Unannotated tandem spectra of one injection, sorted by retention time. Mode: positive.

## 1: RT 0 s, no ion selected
mz,Abund
512.30,50
562.10,100
604.30,50
604.60,50
618.50,50
619.70,50

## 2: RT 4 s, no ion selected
mz,Abund
507.20,100
563.80,50

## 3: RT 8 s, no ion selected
mz,Abund
478.10,100
521.30,100
593.20,100

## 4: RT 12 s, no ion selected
mz,Abund
532.50,100
574.00,100
912.90,100

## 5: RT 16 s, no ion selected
mz,Abund
480.70,50
573.40,100
604.60,50
818.80,50

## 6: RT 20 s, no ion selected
mz,Abund
616.40,100

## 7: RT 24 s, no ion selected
mz,Abund
482.20,100
535.30,100
572.60,100
593.80,100
634.20,100
646.60,100

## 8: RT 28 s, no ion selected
mz,Abund
480.80,100
640.80,100

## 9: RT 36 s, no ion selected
mz,Abund
512.90,100
519.40,100
811.60,100

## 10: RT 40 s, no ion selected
mz,Abund
734.80,100
1075.90,100

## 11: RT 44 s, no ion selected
mz,Abund
564.70,100

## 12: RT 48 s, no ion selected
mz,Abund
410.80,100

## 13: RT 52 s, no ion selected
mz,Abund
436.10,100
480.50,100
508.50,100

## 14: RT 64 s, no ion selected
mz,Abund
507.70,100
522.40,100
522.60,100
606.00,100

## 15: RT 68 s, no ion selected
mz,Abund
416.80,100
507.30,100
514.10,100

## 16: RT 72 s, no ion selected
mz,Abund
973.30,100

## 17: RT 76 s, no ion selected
mz,Abund
448.90,100
521.70,100

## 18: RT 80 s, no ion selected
mz,Abund
469.30,50
514.90,100

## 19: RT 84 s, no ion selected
mz,Abund
452.50,100
592.40,100
605.60,100

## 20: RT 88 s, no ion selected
mz,Abund
403.20,50
480.40,50
577.60,100
591.90,50

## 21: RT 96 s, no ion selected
mz,Abund
453.50,100
604.10,100

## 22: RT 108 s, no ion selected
mz,Abund
509.70,100
604.60,100

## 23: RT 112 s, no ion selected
mz,Abund
420.40,100
601.10,100
706.10,100

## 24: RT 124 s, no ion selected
mz,Abund
521.00,100

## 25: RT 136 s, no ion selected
mz,Abund
722.90,50
731.60,100
850.90,50

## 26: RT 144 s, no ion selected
mz,Abund
634.70,100

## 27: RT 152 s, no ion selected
mz,Abund
761.30,100
909.90,100
956.70,100

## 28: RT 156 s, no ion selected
mz,Abund
451.00,50
451.30,100
564.80,50

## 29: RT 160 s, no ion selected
mz,Abund
610.40,100
651.00,100
764.60,100
818.10,100
1052.90,100

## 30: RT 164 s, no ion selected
mz,Abund
411.90,50
509.50,50
607.80,50
663.70,50
665.30,100
667.10,50

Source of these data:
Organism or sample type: Mus musculus
Acquired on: ABI Sciex 4000 QTrap
Preparation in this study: Bligh and Dyer lipid extraction from 50 µg cell protein with PC and PE internal standards; reversed-phase C18 ( Acquity BEH) LC on ABI Sciex 4000 QTrap with neutral loss, precursor ion scan and MRM.
Sample: material: cultured mouse embryonic fibroblasts; method: reversed phase, PC detection; chromatography: Reversed phase; Aquity BEH C18 (150 × 1.0 mm, 1.7 μm)
Dataset: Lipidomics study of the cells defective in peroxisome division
